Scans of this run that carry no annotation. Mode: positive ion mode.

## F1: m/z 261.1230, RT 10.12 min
(57.023 | 2),
(65.041 | 6),
(70.068 | 78),
(77.039 | 6),
(79.053 | 5),
(91.056 | 47),
(96.044 | 3),
(98.058 | 7),
(103.055 | 4),
(107.049 | 11),
(119.049 | 47),
(120.084 | 4),
(136.075 | 100),
(137.074 | 5),
(139.090 | 2),
(147.047 | 6),
(153.067 | 13),
(154.074 | 32),
(155.076 | 8),
(161.093 | 2),
(188.107 | 5),
(216.109 | 2),
(219.120 | 2),
(233.124 | 7),
(233.133 | 2),
(243.103 | 3),
(243.119 | 5),
(261.120 | 62)

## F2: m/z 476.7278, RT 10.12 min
(70.067 | 53),
(84.044 | 16),
(101.073 | 16),
(115.090 | 10),
(120.080 | 68),
(130.049 | 10),
(147.078 | 29),
(181.098 | 33),
(198.120 | 7),
(208.105 | 13),
(209.093 | 36),
(217.124 | 7),
(226.113 | 33),
(226.125 | 23),
(240.100 | 10),
(243.144 | 27),
(244.125 | 74),
(245.129 | 20),
(257.117 | 20),
(262.154 | 12),
(291.145 | 6),
(292.127 | 19),
(337.153 | 25),
(354.181 | 100),
(372.165 | 7),
(373.185 | 22),
(470.226 | 11),
(470.262 | 14)

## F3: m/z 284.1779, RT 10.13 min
(55.055 | 3),
(70.066 | 100),
(84.048 | 19),
(86.098 | 54),
(107.049 | 17),
(115.092 | 18),
(130.056 | 19),
(147.072 | 30),
(164.034 | 5),
(178.086 | 28),
(181.010 | 11),
(183.145 | 31),
(211.146 | 24),
(211.158 | 36),
(227.114 | 44),
(238.101 | 13),
(238.141 | 26),
(244.128 | 78),
(278.213 | 14)

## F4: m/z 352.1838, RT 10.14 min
(70.067 | 17),
(84.049 | 6),
(98.971 | 3),
(110.077 | 2),
(116.077 | 10),
(120.084 | 1),
(144.102 | 12),
(149.055 | 5),
(163.042 | 1),
(165.959 | 3),
(168.063 | 13),
(168.073 | 4),
(181.098 | 13),
(187.071 | 6),
(209.123 | 2),
(223.145 | 5),
(238.107 | 2),
(239.100 | 100),
(240.264 | 7),
(282.139 | 7),
(290.105 | 4)

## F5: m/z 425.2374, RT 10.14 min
(70.067 | 77),
(72.083 | 51),
(91.056 | 8),
(110.070 | 21),
(116.073 | 41),
(120.082 | 32),
(145.078 | 10),
(156.075 | 12),
(168.082 | 11),
(169.124 | 11),
(171.146 | 14),
(178.071 | 11),
(183.113 | 34),
(183.152 | 17),
(194.118 | 12),
(195.113 | 9),
(201.125 | 100),
(211.143 | 53),
(215.133 | 24),
(219.145 | 22),
(239.026 | 13),
(246.094 | 13),
(247.147 | 16),
(252.134 | 20),
(266.129 | 27),
(282.179 | 14),
(310.156 | 11),
(361.191 | 12)

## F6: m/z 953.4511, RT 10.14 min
(226.112 | 7),
(226.127 | 8),
(243.143 | 6),
(244.136 | 14),
(262.153 | 8),
(337.152 | 15),
(338.152 | 12),
(341.179 | 19),
(354.176 | 40),
(355.172 | 10),
(373.183 | 14),
(374.193 | 12),
(390.221 | 10),
(470.235 | 7),
(501.251 | 7),
(502.252 | 9),
(581.269 | 16),
(582.263 | 16),
(582.293 | 10),
(598.294 | 46),
(693.291 | 12),
(709.314 | 21),
(709.338 | 26),
(710.327 | 100),
(710.356 | 30),
(745.389 | 10),
(935.419 | 8),
(936.443 | 16)

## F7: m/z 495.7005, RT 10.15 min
(86.097 | 6),
(129.065 | 4),
(151.089 | 2),
(191.045 | 5),
(192.059 | 3),
(192.074 | 3),
(199.122 | 3),
(236.074 | 3),
(247.056 | 6),
(264.062 | 6),
(285.146 | 5),
(296.116 | 8),
(351.118 | 2),
(360.133 | 9),
(383.118 | 2),
(383.140 | 10),
(411.128 | 16),
(422.665 | 6),
(431.673 | 4),
(473.179 | 9),
(473.201 | 18),
(487.197 | 20),
(495.708 | 100)

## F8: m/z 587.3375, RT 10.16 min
(70.067 | 7),
(145.063 | 5),
(155.082 | 19),
(201.122 | 5),
(219.135 | 13),
(235.096 | 5),
(242.112 | 18),
(258.148 | 4),
(262.072 | 3),
(276.146 | 5),
(280.087 | 5),
(355.191 | 5),
(355.206 | 13),
(373.206 | 100),
(373.241 | 3),
(377.155 | 5),
(459.226 | 4),
(470.233 | 4),
(474.182 | 12),
(474.202 | 19),
(486.241 | 4),
(490.217 | 4),
(497.222 | 4),
(509.114 | 5),
(551.097 | 8),
(569.095 | 3),
(569.113 | 7),
(587.337 | 17)

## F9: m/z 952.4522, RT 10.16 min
(226.121 | 16),
(243.143 | 3),
(244.127 | 9),
(245.119 | 3),
(262.152 | 4),
(337.143 | 5),
(341.172 | 3),
(341.191 | 3),
(354.178 | 38),
(355.165 | 7),
(372.180 | 5),
(373.184 | 11),
(390.207 | 2),
(425.206 | 4),
(470.243 | 9),
(501.227 | 5),
(501.257 | 5),
(581.265 | 15),
(597.297 | 47),
(598.301 | 13),
(612.234 | 5),
(692.274 | 2),
(692.317 | 4),
(709.327 | 86),
(782.765 | 3),
(806.346 | 3),
(935.439 | 4),
(952.452 | 100)

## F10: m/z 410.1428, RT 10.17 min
(70.068 | 3),
(118.052 | 2),
(121.066 | 2),
(135.070 | 3),
(136.040 | 12),
(149.023 | 4),
(234.107 | 5),
(237.095 | 7),
(256.078 | 2),
(262.096 | 4),
(263.113 | 6),
(264.118 | 4),
(274.101 | 9),
(297.105 | 8),
(297.143 | 4),
(303.107 | 5),
(320.108 | 3),
(324.100 | 5),
(335.074 | 4),
(335.097 | 4),
(352.091 | 11),
(352.124 | 4),
(364.146 | 9),
(366.202 | 4),
(374.265 | 3),
(392.106 | 9),
(392.150 | 11),
(410.142 | 100)

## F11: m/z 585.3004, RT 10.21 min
(70.067 | 15),
(115.086 | 10),
(120.087 | 1),
(181.102 | 3),
(198.123 | 16),
(213.125 | 2),
(217.133 | 17),
(226.118 | 62),
(227.104 | 13),
(245.130 | 10),
(341.163 | 1),
(341.184 | 63),
(342.178 | 2),
(342.191 | 1),
(355.194 | 4),
(356.191 | 3),
(373.198 | 4),
(387.213 | 3),
(423.141 | 11),
(423.199 | 4),
(442.244 | 4),
(470.234 | 17),
(470.248 | 20),
(488.230 | 6),
(567.232 | 9),
(567.275 | 3),
(567.308 | 3),
(585.308 | 100)

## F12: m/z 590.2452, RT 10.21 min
(70.065 | 12),
(86.099 | 2),
(91.059 | 1),
(116.068 | 4),
(120.080 | 11),
(136.074 | 2),
(140.072 | 1),
(148.059 | 7),
(153.067 | 3),
(156.074 | 6),
(213.114 | 12),
(214.120 | 5),
(215.140 | 2),
(217.127 | 6),
(227.097 | 6),
(235.140 | 2),
(245.111 | 100),
(252.119 | 2),
(306.136 | 2),
(314.157 | 4),
(356.162 | 2),
(361.139 | 3),
(392.171 | 6),
(411.145 | 3),
(414.126 | 1),
(443.181 | 10),
(510.229 | 2),
(572.226 | 2)

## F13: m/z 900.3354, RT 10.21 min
(70.064 | 2),
(177.053 | 60),
(213.118 | 1),
(244.131 | 29),
(294.138 | 1),
(309.098 | 60),
(391.189 | 5),
(391.203 | 16),
(405.122 | 15),
(431.126 | 2),
(441.112 | 5),
(441.137 | 34),
(464.245 | 5),
(492.220 | 4),
(573.181 | 14),
(573.211 | 8),
(599.279 | 100),
(900.335 | 28)

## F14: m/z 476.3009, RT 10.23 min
(70.068 | 4),
(71.049 | 5),
(86.098 | 13),
(89.061 | 4),
(99.044 | 13),
(132.103 | 14),
(133.086 | 3),
(160.131 | 2),
(173.124 | 1),
(177.112 | 2),
(184.130 | 16),
(212.132 | 11),
(230.138 | 100),
(235.128 | 2),
(260.107 | 4),
(263.141 | 4),
(273.100 | 2),
(343.120 | 2),
(459.264 | 1),
(459.294 | 1)

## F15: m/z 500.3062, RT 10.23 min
(70.067 | 17),
(72.086 | 2),
(86.100 | 7),
(144.097 | 4),
(155.079 | 13),
(173.094 | 4),
(181.058 | 4),
(197.118 | 3),
(215.132 | 5),
(229.097 | 4),
(268.167 | 2),
(269.125 | 1),
(284.165 | 5),
(286.139 | 5),
(286.174 | 100),
(288.112 | 5),
(380.140 | 2),
(385.197 | 7),
(500.304 | 10)

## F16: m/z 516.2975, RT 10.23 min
(70.068 | 28),
(154.050 | 9),
(183.143 | 14),
(189.080 | 10),
(229.156 | 100),
(268.078 | 6),
(287.159 | 18),
(420.191 | 7),
(471.236 | 31),
(480.133 | 23),
(516.292 | 65)

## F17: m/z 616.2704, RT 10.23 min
(70.068 | 20),
(120.084 | 18),
(147.075 | 16),
(181.093 | 15),
(209.095 | 9),
(225.068 | 10),
(244.130 | 100),
(245.111 | 15),
(252.108 | 10),
(268.089 | 11),
(279.137 | 30),
(309.067 | 11),
(337.148 | 37),
(376.158 | 9),
(376.173 | 16),
(377.181 | 41),
(387.141 | 44),
(387.273 | 19),
(391.191 | 25),
(391.207 | 40),
(405.089 | 10),
(492.223 | 28),
(598.171 | 16),
(598.250 | 45),
(599.235 | 16),
(599.268 | 10),
(599.291 | 24),
(599.311 | 16)

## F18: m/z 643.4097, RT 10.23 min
(169.100 | 17),
(186.119 | 10),
(186.130 | 48),
(214.120 | 12),
(227.109 | 8),
(228.119 | 11),
(243.080 | 9),
(260.196 | 12),
(263.122 | 15),
(270.079 | 27),
(280.154 | 9),
(299.205 | 27),
(317.201 | 7),
(327.203 | 20),
(389.137 | 15),
(389.153 | 20),
(390.136 | 48),
(397.138 | 11),
(415.172 | 11),
(417.130 | 30),
(417.151 | 8),
(418.133 | 26),
(430.299 | 19),
(435.166 | 100),
(441.442 | 16),
(623.251 | 35),
(625.206 | 32),
(643.413 | 91)

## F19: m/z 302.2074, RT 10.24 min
(57.061 | 1),
(58.071 | 1),
(69.072 | 9),
(71.071 | 1),
(75.056 | 12),
(86.098 | 88),
(91.052 | 1),
(120.074 | 3),
(132.099 | 7),
(143.118 | 100),
(153.058 | 1),
(154.069 | 1),
(171.106 | 3),
(171.115 | 8),
(181.072 | 2),
(182.078 | 3),
(213.991 | 2),
(245.180 | 2),
(256.104 | 1)

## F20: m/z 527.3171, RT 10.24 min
(55.056 | 1),
(56.054 | 2),
(70.067 | 14),
(72.082 | 12),
(124.084 | 2),
(169.090 | 3),
(169.101 | 1),
(169.136 | 3),
(180.070 | 2),
(186.128 | 4),
(197.090 | 12),
(197.129 | 5),
(211.050 | 2),
(214.118 | 37),
(215.140 | 100),
(227.103 | 2),
(230.132 | 2),
(268.175 | 2),
(285.196 | 4),
(298.209 | 2),
(313.183 | 13),
(313.196 | 7),
(314.202 | 10),
(314.222 | 3),
(353.217 | 3),
(410.238 | 5),
(410.262 | 2),
(527.313 | 10)

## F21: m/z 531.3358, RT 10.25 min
(70.067 | 4),
(72.082 | 2),
(75.057 | 6),
(75.066 | 3),
(86.098 | 26),
(87.103 | 2),
(95.054 | 1),
(130.089 | 3),
(132.097 | 11),
(141.102 | 3),
(143.117 | 100),
(157.103 | 1),
(169.137 | 6),
(171.113 | 77),
(216.141 | 3),
(252.127 | 6),
(253.120 | 13),
(284.199 | 2),
(299.175 | 2),
(299.191 | 4),
(302.176 | 8),
(302.207 | 59),
(316.197 | 8),
(317.186 | 19),
(386.193 | 2),
(398.263 | 9),
(483.229 | 5),
(531.339 | 27)

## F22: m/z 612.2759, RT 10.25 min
(70.065 | 8),
(84.046 | 5),
(120.080 | 18),
(129.064 | 3),
(129.103 | 3),
(147.078 | 3),
(212.114 | 3),
(223.083 | 5),
(226.119 | 100),
(240.093 | 16),
(240.104 | 7),
(260.165 | 6),
(267.000 | 7),
(325.176 | 5),
(353.181 | 22),
(355.084 | 4),
(357.056 | 4),
(357.083 | 11),
(359.172 | 10),
(373.182 | 19),
(373.207 | 5),
(387.155 | 6),
(387.173 | 12),
(402.988 | 4),
(438.286 | 4),
(456.210 | 3),
(466.263 | 17),
(484.230 | 4)

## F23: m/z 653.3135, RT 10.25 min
(70.066 | 26),
(209.086 | 12),
(226.120 | 36),
(239.107 | 13),
(240.096 | 12),
(244.130 | 100),
(257.116 | 14),
(273.064 | 18),
(299.047 | 50),
(337.149 | 59),
(354.156 | 15),
(354.177 | 76),
(355.164 | 18),
(373.121 | 12),
(383.128 | 25),
(399.121 | 17),
(401.127 | 42),
(427.110 | 59),
(437.233 | 28),
(445.110 | 59),
(445.131 | 27),
(465.209 | 50),
(466.182 | 16),
(597.279 | 21),
(597.302 | 16),
(598.282 | 21),
(609.175 | 16),
(609.224 | 26)

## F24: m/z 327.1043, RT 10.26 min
(70.067 | 100),
(84.044 | 67),
(98.983 | 41),
(102.058 | 18),
(120.080 | 25),
(137.962 | 18),
(139.978 | 28),
(152.061 | 21),
(168.053 | 25),
(174.982 | 16),
(178.990 | 15),
(181.038 | 31),
(181.099 | 29),
(201.995 | 30),
(215.033 | 17),
(227.089 | 23),
(235.022 | 25),
(237.028 | 41),
(240.071 | 29),
(251.032 | 18),
(252.041 | 36),
(253.031 | 15),
(265.026 | 15),
(269.043 | 28),
(271.049 | 16),
(299.066 | 26),
(304.098 | 30),
(320.078 | 25)

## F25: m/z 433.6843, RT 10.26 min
(70.068 | 19),
(84.044 | 26),
(86.098 | 12),
(91.053 | 12),
(120.085 | 28),
(121.992 | 18),
(124.009 | 39),
(136.005 | 30),
(138.024 | 11),
(176.036 | 13),
(218.086 | 19),
(219.043 | 31),
(232.085 | 100),
(238.088 | 44),
(241.095 | 52),
(255.092 | 20),
(283.069 | 11),
(283.076 | 22),
(283.084 | 11),
(301.094 | 17),
(319.108 | 60),
(319.125 | 86),
(319.143 | 23),
(385.163 | 44),
(394.094 | 13),
(394.118 | 45),
(398.160 | 42),
(412.132 | 20)

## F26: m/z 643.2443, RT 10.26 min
(242.102 | 9),
(270.084 | 17),
(288.095 | 16),
(289.095 | 11),
(307.097 | 20),
(316.097 | 15),
(354.107 | 9),
(361.117 | 15),
(362.089 | 16),
(370.192 | 15),
(372.137 | 12),
(389.141 | 21),
(389.157 | 21),
(389.173 | 10),
(390.117 | 16),
(390.142 | 30),
(397.148 | 18),
(415.157 | 52),
(417.149 | 22),
(418.131 | 52),
(435.160 | 100),
(435.186 | 16),
(514.198 | 9),
(515.196 | 11),
(605.208 | 39),
(606.216 | 10),
(623.232 | 80),
(625.217 | 26)

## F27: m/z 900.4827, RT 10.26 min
(70.069 | 1),
(120.080 | 2),
(244.129 | 23),
(245.121 | 2),
(309.095 | 3),
(373.190 | 3),
(391.198 | 22),
(599.282 | 100),
(600.294 | 8),
(608.184 | 3),
(623.260 | 3),
(873.383 | 2)

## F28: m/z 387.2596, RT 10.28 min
(55.058 | 13),
(70.071 | 5),
(72.083 | 100),
(86.097 | 10),
(120.074 | 1),
(129.101 | 29),
(132.102 | 8),
(133.072 | 3),
(143.122 | 5),
(157.095 | 46),
(171.111 | 1),
(171.119 | 3),
(183.141 | 2),
(211.142 | 19),
(217.157 | 4),
(228.098 | 4),
(228.177 | 7),
(231.169 | 28),
(241.104 | 1),
(252.099 | 5),
(256.165 | 37),
(279.090 | 1),
(288.185 | 12),
(343.154 | 1),
(387.260 | 21)

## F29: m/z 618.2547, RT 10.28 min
(70.066 | 4),
(120.083 | 5),
(130.048 | 5),
(147.076 | 11),
(209.103 | 4),
(217.135 | 4),
(227.103 | 9),
(238.089 | 21),
(243.084 | 4),
(244.130 | 50),
(245.129 | 6),
(266.082 | 5),
(283.077 | 8),
(314.113 | 7),
(367.146 | 7),
(383.935 | 3),
(385.153 | 100),
(391.202 | 19),
(411.141 | 3),
(425.212 | 4),
(593.216 | 4),
(593.238 | 10),
(599.262 | 4),
(599.292 | 11),
(601.256 | 3),
(601.288 | 4),
(609.735 | 3),
(618.253 | 87)

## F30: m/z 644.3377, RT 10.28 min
(70.068 | 6),
(120.083 | 6),
(130.052 | 2),
(147.077 | 9),
(209.084 | 3),
(211.094 | 3),
(217.129 | 4),
(226.120 | 5),
(227.102 | 7),
(244.129 | 73),
(262.146 | 3),
(310.153 | 3),
(328.166 | 2),
(356.165 | 2),
(390.153 | 4),
(391.147 | 3),
(391.199 | 40),
(398.157 | 3),
(416.175 | 2),
(419.148 | 6),
(435.160 | 7),
(436.152 | 4),
(436.169 | 4),
(581.269 | 5),
(599.277 | 100),
(606.199 | 5),
(624.229 | 5),
(626.240 | 5)

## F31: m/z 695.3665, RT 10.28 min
(70.066 | 2),
(86.099 | 3),
(129.071 | 2),
(130.050 | 3),
(147.077 | 10),
(185.165 | 4),
(211.133 | 3),
(212.095 | 4),
(227.097 | 3),
(240.098 | 12),
(244.129 | 100),
(325.187 | 7),
(353.184 | 20),
(355.158 | 2),
(380.192 | 3),
(424.243 | 3),
(424.263 | 4),
(440.127 | 2),
(452.253 | 7),
(453.166 | 2),
(580.268 | 3),
(580.372 | 2),
(605.231 | 5),
(621.264 | 2),
(642.184 | 2),
(649.178 | 3),
(649.206 | 5),
(651.353 | 2)

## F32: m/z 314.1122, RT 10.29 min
(70.069 | 6),
(127.055 | 7),
(128.051 | 1),
(151.044 | 6),
(152.037 | 3),
(154.066 | 30),
(179.063 | 1),
(181.076 | 100),
(202.092 | 2),
(209.066 | 23),
(227.076 | 5),
(227.087 | 3),
(250.072 | 1),
(252.068 | 3),
(268.071 | 1),
(296.083 | 1)

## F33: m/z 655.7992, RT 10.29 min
(70.069 | 51),
(115.085 | 26),
(130.056 | 16),
(147.074 | 35),
(209.100 | 28),
(217.133 | 77),
(226.113 | 57),
(227.099 | 58),
(244.129 | 95),
(244.138 | 15),
(245.126 | 97),
(257.112 | 23),
(319.118 | 26),
(337.140 | 18),
(337.161 | 35),
(340.147 | 62),
(355.157 | 51),
(372.178 | 55),
(373.154 | 100),
(454.240 | 20),
(456.236 | 51),
(468.221 | 41),
(470.243 | 31),
(548.255 | 22),
(598.274 | 35),
(598.288 | 12),
(637.219 | 48),
(655.793 | 73)

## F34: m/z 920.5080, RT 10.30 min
(147.079 | 3),
(169.132 | 8),
(197.129 | 4),
(222.084 | 2),
(240.099 | 7),
(244.130 | 24),
(257.128 | 2),
(310.207 | 7),
(342.157 | 2),
(355.164 | 3),
(357.212 | 10),
(368.157 | 24),
(391.211 | 3),
(438.271 | 2),
(465.208 | 7),
(500.242 | 9),
(519.255 | 3),
(536.280 | 23),
(553.334 | 27),
(564.274 | 67),
(599.269 | 3),
(621.261 | 3),
(622.266 | 5),
(637.219 | 3),
(649.376 | 3),
(677.359 | 100),
(774.378 | 2),
(774.412 | 2)

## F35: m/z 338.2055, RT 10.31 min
(107.062 | 5),
(108.071 | 1),
(120.078 | 5),
(149.107 | 10),
(153.080 | 6),
(177.101 | 64),
(249.060 | 6),
(292.137 | 18),
(338.205 | 100)

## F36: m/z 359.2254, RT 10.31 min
(69.074 | 11),
(70.072 | 4),
(86.098 | 100),
(87.059 | 2),
(107.051 | 5),
(123.043 | 25),
(132.095 | 6),
(136.076 | 9),
(143.121 | 6),
(151.037 | 82),
(154.085 | 12),
(219.024 | 11),
(229.052 | 15),
(267.089 | 16),
(313.092 | 18)

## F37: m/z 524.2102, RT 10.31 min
(70.067 | 4),
(72.081 | 1),
(86.097 | 1),
(116.074 | 1),
(185.163 | 8),
(205.964 | 1),
(213.120 | 38),
(213.159 | 8),
(234.081 | 7),
(235.072 | 1),
(245.189 | 1),
(246.194 | 1),
(249.081 | 1),
(262.076 | 10),
(263.062 | 2),
(280.090 | 14),
(302.144 | 1),
(312.178 | 2),
(312.210 | 2),
(331.137 | 1),
(359.123 | 2),
(360.116 | 1),
(375.971 | 2),
(376.168 | 2),
(377.136 | 23),
(399.111 | 1),
(416.138 | 2),
(524.207 | 100)

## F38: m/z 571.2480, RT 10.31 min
(70.067 | 23),
(120.079 | 20),
(226.117 | 100),
(229.153 | 7),
(245.182 | 4),
(265.133 | 8),
(373.166 | 12),
(373.195 | 3),
(571.253 | 28)

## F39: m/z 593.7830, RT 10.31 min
(70.068 | 67),
(110.069 | 19),
(115.090 | 29),
(147.077 | 76),
(191.083 | 80),
(226.113 | 13),
(227.106 | 54),
(244.127 | 84),
(244.134 | 91),
(245.135 | 42),
(266.121 | 29),
(346.146 | 100),
(363.186 | 51),
(474.179 | 39)

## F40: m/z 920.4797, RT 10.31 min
(169.131 | 16),
(197.128 | 5),
(226.117 | 9),
(240.101 | 13),
(244.127 | 31),
(310.204 | 14),
(342.161 | 5),
(357.203 | 11),
(357.221 | 11),
(368.149 | 52),
(374.158 | 5),
(465.196 | 9),
(465.225 | 6),
(500.224 | 10),
(500.255 | 18),
(502.233 | 8),
(536.283 | 44),
(536.313 | 7),
(553.334 | 15),
(564.248 | 35),
(564.281 | 100),
(599.293 | 15),
(675.163 | 5),
(677.346 | 95),
(677.376 | 67),
(681.401 | 6),
(902.428 | 9),
(920.478 | 81)

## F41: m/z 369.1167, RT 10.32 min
(115.059 | 6),
(123.039 | 10),
(127.041 | 11),
(131.048 | 11),
(133.070 | 4),
(135.040 | 4),
(151.017 | 5),
(151.076 | 7),
(153.055 | 7),
(161.053 | 2),
(163.075 | 5),
(167.068 | 10),
(203.073 | 5),
(207.073 | 8),
(210.098 | 8),
(233.042 | 9),
(236.065 | 19),
(247.061 | 9),
(249.101 | 12),
(251.091 | 57),
(267.121 | 6),
(279.065 | 3),
(279.086 | 100),
(305.098 | 25),
(312.210 | 3),
(323.121 | 10),
(323.164 | 3),
(325.121 | 3)

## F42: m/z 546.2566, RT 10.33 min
(70.066 | 25),
(86.103 | 14),
(104.051 | 4),
(170.064 | 16),
(173.091 | 100),
(183.148 | 6),
(185.093 | 9),
(188.076 | 13),
(200.069 | 12),
(211.151 | 9),
(233.096 | 35),
(234.170 | 3),
(261.094 | 61),
(263.104 | 17),
(267.096 | 3),
(279.103 | 7),
(284.077 | 4),
(286.171 | 35),
(299.043 | 4),
(306.224 | 11),
(374.165 | 47),
(374.184 | 34),
(433.292 | 4),
(435.165 | 4),
(449.275 | 22),
(526.183 | 55),
(526.202 | 19),
(546.254 | 22)

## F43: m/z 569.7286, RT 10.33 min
(70.068 | 15),
(84.046 | 1),
(86.097 | 4),
(116.065 | 10),
(120.087 | 4),
(154.089 | 2),
(167.010 | 2),
(211.125 | 8),
(227.107 | 2),
(236.066 | 12),
(238.088 | 12),
(244.123 | 27),
(257.108 | 6),
(263.136 | 38),
(263.147 | 13),
(266.076 | 2),
(283.072 | 10),
(301.082 | 2),
(363.163 | 10),
(385.153 | 100),
(425.145 | 11),
(540.156 | 5),
(540.183 | 17),
(569.735 | 22)

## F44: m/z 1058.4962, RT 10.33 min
(367.181 | 1),
(385.126 | 2),
(391.189 | 2),
(392.203 | 1),
(423.206 | 1),
(493.220 | 3),
(576.222 | 2),
(605.254 | 3),
(621.260 | 90),
(622.266 | 100),
(752.274 | 2),
(881.329 | 4),
(1058.509 | 13)

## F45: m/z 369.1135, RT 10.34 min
(104.054 | 4),
(123.042 | 8),
(125.059 | 8),
(127.054 | 36),
(131.052 | 16),
(147.076 | 4),
(151.073 | 17),
(167.076 | 14),
(177.093 | 19),
(178.054 | 49),
(186.084 | 10),
(203.038 | 10),
(209.082 | 5),
(210.123 | 20),
(231.045 | 5),
(233.084 | 22),
(251.077 | 22),
(251.091 | 72),
(261.077 | 23),
(267.103 | 17),
(279.082 | 100),
(279.096 | 47),
(305.111 | 31),
(323.079 | 13),
(323.178 | 47),
(325.122 | 44),
(346.092 | 46),
(346.152 | 13)

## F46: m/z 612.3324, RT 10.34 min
(86.099 | 35),
(101.073 | 11),
(130.048 | 14),
(223.073 | 19),
(226.117 | 16),
(240.102 | 19),
(241.078 | 30),
(242.149 | 58),
(257.124 | 66),
(258.111 | 63),
(275.134 | 69),
(281.057 | 25),
(282.057 | 22),
(283.039 | 22),
(338.211 | 61),
(355.231 | 12),
(357.056 | 22),
(357.081 | 12),
(370.192 | 13),
(371.186 | 53),
(388.215 | 32),
(400.984 | 20),
(438.268 | 29),
(466.262 | 28),
(466.283 | 26),
(594.263 | 24),
(595.298 | 20),
(612.330 | 100)

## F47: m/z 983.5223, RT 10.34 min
(147.073 | 3),
(215.139 | 8),
(217.133 | 2),
(226.107 | 5),
(227.106 | 2),
(244.126 | 30),
(263.141 | 6),
(309.166 | 2),
(385.251 | 3),
(391.185 | 17),
(391.212 | 5),
(599.279 | 100),
(600.287 | 1),
(621.250 | 12),
(721.320 | 6),
(885.319 | 6)

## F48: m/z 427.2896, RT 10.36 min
(55.058 | 2),
(70.067 | 31),
(72.082 | 13),
(86.097 | 4),
(169.127 | 7),
(171.151 | 12),
(197.135 | 16),
(206.076 | 3),
(225.132 | 3),
(229.154 | 100),
(266.062 | 2),
(319.111 | 8)

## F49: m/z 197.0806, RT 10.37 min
(51.025 | 28),
(56.967 | 15),
(68.933 | 5),
(70.067 | 44),
(79.053 | 12),
(91.052 | 57),
(97.031 | 39),
(124.108 | 7),
(125.021 | 100),
(136.068 | 8),
(140.040 | 43),
(154.064 | 33)

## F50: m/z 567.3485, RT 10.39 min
(70.066 | 12),
(86.097 | 1),
(130.050 | 4),
(147.075 | 17),
(183.148 | 26),
(211.142 | 27),
(227.103 | 6),
(244.128 | 100),
(292.112 | 1),
(324.229 | 13),
(327.218 | 1),
(352.220 | 1),
(357.215 | 18),
(421.298 | 2),
(475.179 | 2),
(549.305 | 1),
(550.334 | 1),
(567.346 | 98)

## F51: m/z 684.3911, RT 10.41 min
(70.067 | 7),
(86.099 | 11),
(169.097 | 9),
(185.165 | 9),
(187.110 | 67),
(207.033 | 6),
(213.150 | 11),
(215.104 | 40),
(234.104 | 5),
(267.002 | 6),
(286.140 | 21),
(328.186 | 100),
(341.020 | 17),
(355.066 | 12),
(381.213 | 7),
(385.206 | 27),
(399.215 | 9),
(399.229 | 16),
(401.002 | 7),
(427.212 | 5),
(427.235 | 8),
(427.257 | 92),
(429.090 | 52),
(470.301 | 20),
(498.281 | 88),
(498.301 | 73),
(519.177 | 8),
(684.383 | 55)

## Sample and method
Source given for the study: vinegar
Instrument: Agilent 5977B,  TripleTOF5600
Sample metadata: material: commercial vinegar
Data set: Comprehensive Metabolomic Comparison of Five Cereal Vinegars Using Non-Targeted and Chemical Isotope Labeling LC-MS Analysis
